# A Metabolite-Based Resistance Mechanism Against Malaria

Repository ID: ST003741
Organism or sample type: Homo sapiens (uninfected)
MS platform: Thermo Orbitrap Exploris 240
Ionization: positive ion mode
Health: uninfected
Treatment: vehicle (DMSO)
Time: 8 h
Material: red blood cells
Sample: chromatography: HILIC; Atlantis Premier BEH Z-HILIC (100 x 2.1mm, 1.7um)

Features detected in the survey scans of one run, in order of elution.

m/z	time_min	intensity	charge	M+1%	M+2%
794.1029	17.17	3.8e5	-	-	-
843.3872	17.17	3.8e5	-	-	-
759.7520	17.17	2.6e5	-	-	-
795.9466	17.17	2.2e5	-	-	-
890.2936	17.17	2.0e5	-	-	-
889.1152	17.17	1.8e5	-	-	-
88.5797	17.17	1.7e5	-	-	-
836.8303	17.17	1.5e5	-	-	-
846.3286	17.17	1.3e5	3	196	-
885.8528	17.17	1.3e5	-	-	-
98.9810	17.17	1.2e5	-	-	-
93.5069	17.17	1.0e5	-	-	-
799.0521	17.19	5.0e5	1	74	-
721.0968	17.19	3.6e5	-	-	-
797.8941	17.19	3.2e5	-	-	-
894.4077	17.19	2.6e5	-	-	-
837.3868	17.19	2.1e5	-	-	-
723.3358	17.19	2.1e5	-	-	-
848.1609	17.19	2.0e5	-	-	-
759.8974	17.19	1.3e5	-	-	-
88.5855	17.19	1.2e5	-	-	-
840.9445	17.20	6.5e5	-	-	-
723.2400	17.20	4.1e5	-	-	-
779.4263	17.20	3.5e5	-	-	-
723.1921	17.20	3.4e5	-	-	-
796.0517	17.20	3.2e5	-	-	-
838.5541	17.20	3.2e5	-	-	-
756.5004	17.20	3.0e5	-	-	-
797.7896	17.20	2.9e5	-	-	-
838.3862	17.20	2.4e5	-	-	-
885.6324	17.20	2.3e5	-	-	-
892.8212	17.20	2.0e5	-	-	-
800.5771	17.20	1.8e5	-	-	-
798.8405	17.20	1.8e5	-	-	-
804.7898	17.20	1.1e5	-	-	-
844.6069	17.22	3.5e5	-	-	-
64.0156	17.22	2.8e5	-	-	-
846.8850	17.22	2.7e5	-	-	-
839.4427	17.22	2.2e5	-	-	-
846.9972	17.22	1.8e5	-	-	-
896.5240	17.22	1.8e5	-	-	-
889.7630	17.23	5.0e5	-	-	-
759.6025	17.23	4.3e5	2	71	-
894.1131	17.23	3.9e5	-	-	-
888.4094	17.23	3.5e5	1	33	-
756.5517	17.23	3.4e5	-	-	-
889.9987	17.23	3.1e5	-	-	-
857.6694	17.23	2.9e5	-	-	-
844.9972	17.23	2.4e5	-	-	-
755.0995	17.23	2.2e5	-	-	-
756.9504	17.23	2.2e5	-	-	-
888.9982	17.23	2.1e5	-	-	-
805.5285	17.23	2.1e5	-	-	-
760.4990	17.23	1.9e5	-	-	-
721.5254	17.23	1.9e5	-	-	-
892.5285	17.23	1.9e5	-	-	-
794.3673	17.23	1.8e5	-	-	-
93.4636	17.23	1.7e5	-	-	-
756.2988	17.23	1.6e5	-	-	-
93.5007	17.23	1.6e5	-	-	-
799.8397	17.25	3.3e5	-	-	-
799.8916	17.25	2.7e5	-	-	-
885.5785	17.25	2.6e5	-	-	-
840.8334	17.25	2.5e5	-	-	-
840.7779	17.25	2.3e5	-	-	-
839.8872	17.25	1.9e5	-	-	-
794.2622	17.25	1.8e5	-	-	-
795.4203	17.25	1.6e5	-	-	-
895.4667	17.25	1.6e5	-	-	-
848.3842	17.25	1.4e5	-	-	-
896.7596	17.25	1.4e5	-	-	-
760.1485	17.25	1.4e5	-	-	-
844.4415	17.27	5.2e5	-	-	-
794.0508	17.27	4.1e5	-	-	-
891.2959	17.27	3.9e5	-	-	-
850.3923	17.27	3.6e5	-	-	-
805.7396	17.27	2.6e5	-	-	-
758.4504	17.27	2.5e5	-	-	-
846.7737	17.27	2.4e5	-	-	-
793.2084	17.27	2.0e5	1	66	-
794.1559	17.27	1.7e5	-	-	-
837.5522	17.27	1.1e5	-	-	-
98.9614	17.27	9.8e4	-	-	-
888.1155	17.28	5.1e5	-	-	-
889.9412	17.28	4.0e5	-	-	-
839.5546	17.28	3.2e5	-	-	-
843.0001	17.28	3.2e5	-	-	-
794.6839	17.28	2.8e5	-	-	-
93.4883	17.28	2.7e5	-	-	-
779.7914	17.28	2.5e5	-	-	-
93.4698	17.28	2.4e5	-	-	-
797.7381	17.28	2.3e5	-	-	-
714.6419	17.28	2.1e5	-	-	-
893.9355	17.28	2.1e5	-	-	-
756.6005	17.28	1.8e5	-	-	-
779.9736	17.28	1.7e5	-	-	-
888.8809	17.28	1.7e5	-	-	-
192.9759	17.28	1.0e5	-	-	-
844.4956	17.30	4.9e5	-	-	-
842.0551	17.30	3.8e5	-	-	-
844.7193	17.30	3.8e5	-	-	-
794.9993	17.30	2.7e5	-	-	-
892.9980	17.30	2.5e5	-	-	-
887.1727	17.30	2.3e5	-	-	-
886.4676	17.30	2.3e5	-	-	-
798.6314	17.30	2.1e5	-	-	-
837.2754	17.30	2.1e5	-	-	-
800.6286	17.30	2.0e5	-	-	-
779.8824	17.30	1.9e5	-	-	-
887.4096	17.30	1.9e5	-	-	-
892.8793	17.30	1.7e5	-	-	-
885.7978	17.30	1.6e5	-	-	-
796.5280	17.30	1.4e5	-	-	-
805.4788	17.30	1.4e5	-	-	-
845.6071	17.30	1.2e5	-	-	-
794.5782	17.31	4.3e5	1	40	46
838.9978	17.31	3.8e5	2	55	-
896.4080	17.31	2.5e5	-	-	-
894.4673	17.31	2.4e5	-	-	-
887.5269	17.31	2.2e5	-	-	-
837.2205	17.31	2.0e5	-	-	-
896.5856	17.31	1.9e5	-	-	-
845.0531	17.31	1.7e5	-	-	-
210.1097	17.31	1.1e5	-	-	-
847.9421	17.31	1.1e5	-	-	-
886.9416	17.31	9.9e4	-	-	-
721.2399	17.33	6.1e5	-	-	-
805.5831	17.33	3.0e5	-	-	-
721.0492	17.33	2.5e5	-	-	-
721.4787	17.33	2.5e5	-	-	-
798.9455	17.33	2.4e5	-	-	-
758.5510	17.33	2.3e5	-	-	-
837.1635	17.33	2.2e5	2	51	-
892.4678	17.33	2.2e5	-	-	-
812.9514	17.33	2.0e5	-	-	-
832.3432	17.33	1.7e5	-	-	-
190.9791	17.33	1.7e5	-	-	-
850.6144	17.33	1.6e5	-	-	-
795.5242	17.33	1.5e5	-	-	-
846.1647	17.33	1.3e5	-	-	-
755.1993	17.33	1.1e5	-	-	-
850.1148	17.33	9.0e4	-	-	-
688.5475	17.34	2.9e5	-	-	-
885.4641	17.34	2.9e5	-	-	-
839.8335	17.34	2.7e5	-	-	-
837.4421	17.34	2.3e5	-	-	-
838.5542	17.34	2.3e5	-	-	-
857.7691	17.34	2.1e5	-	-	-
894.6425	17.34	2.0e5	-	-	-
843.0550	17.34	1.9e5	-	-	-
757.7017	17.34	1.8e5	-	-	-
795.9465	17.34	1.8e5	-	-	-
846.7205	17.34	1.5e5	-	-	-
848.1088	17.34	1.1e5	-	-	-
799.9968	17.36	2.2e5	-	-	-
758.3508	17.36	2.0e5	-	-	-
795.7372	17.36	1.9e5	-	-	-
882.4650	17.36	1.7e5	-	-	-
882.5214	17.36	1.7e5	-	-	-
721.5261	17.37	2.5e5	-	-	-
889.4678	17.37	2.0e5	-	-	-
882.3519	17.37	1.8e5	-	-	-
836.4401	17.37	1.4e5	-	-	-
813.3206	17.37	1.3e5	-	-	-
894.7620	17.37	1.3e5	-	-	-
896.8199	17.37	1.3e5	-	-	-
886.5266	17.37	1.2e5	-	-	-
98.9810	17.37	9.8e4	-	-	-
192.9760	17.37	9.5e4	-	-	-
892.4111	17.37	9.2e4	-	-	-
144.9567	17.37	8.0e4	-	-	-
799.7881	17.39	2.0e5	-	-	-
840.7787	17.39	1.5e5	-	-	-
151.0963	17.39	1.1e5	-	-	-
838.4445	17.39	1.0e5	-	-	-
794.4733	17.40	1.1e5	-	-	-
893.8790	17.42	1.8e5	-	-	-
845.1068	17.42	1.0e5	-	-	-
887.2326	17.42	8.9e4	-	-	-
894.9365	17.42	7.7e4	-	-	-
139.1229	17.43	2.5e5	-	-	-
885.4081	17.43	1.1e5	-	-	-
837.6102	17.43	1.1e5	-	-	-
90.0912	17.43	1.0e5	-	-	-
801.5263	17.43	8.5e4	-	-	-
888.6446	17.43	8.3e4	-	-	-
194.9749	17.43	7.1e4	-	-	-
888.4098	17.45	7.4e4	-	-	-
842.8337	17.46	2.1e5	-	-	-
723.2885	17.46	1.3e5	-	-	-
857.0676	17.46	7.4e4	-	-	-
113.1072	17.48	4.8e5	-	-	-
159.1491	17.48	8.3e4	-	-	-
759.9484	17.48	6.3e4	-	-	-
83.0602	17.50	1.6e5	-	-	-
116.1069	17.50	1.2e5	-	-	-
838.6117	17.50	9.1e4	-	-	-
888.3507	17.50	8.7e4	-	-	-
374.3011	17.50	8.3e4	-	-	-
184.1807	17.51	2.1e5	-	-	-
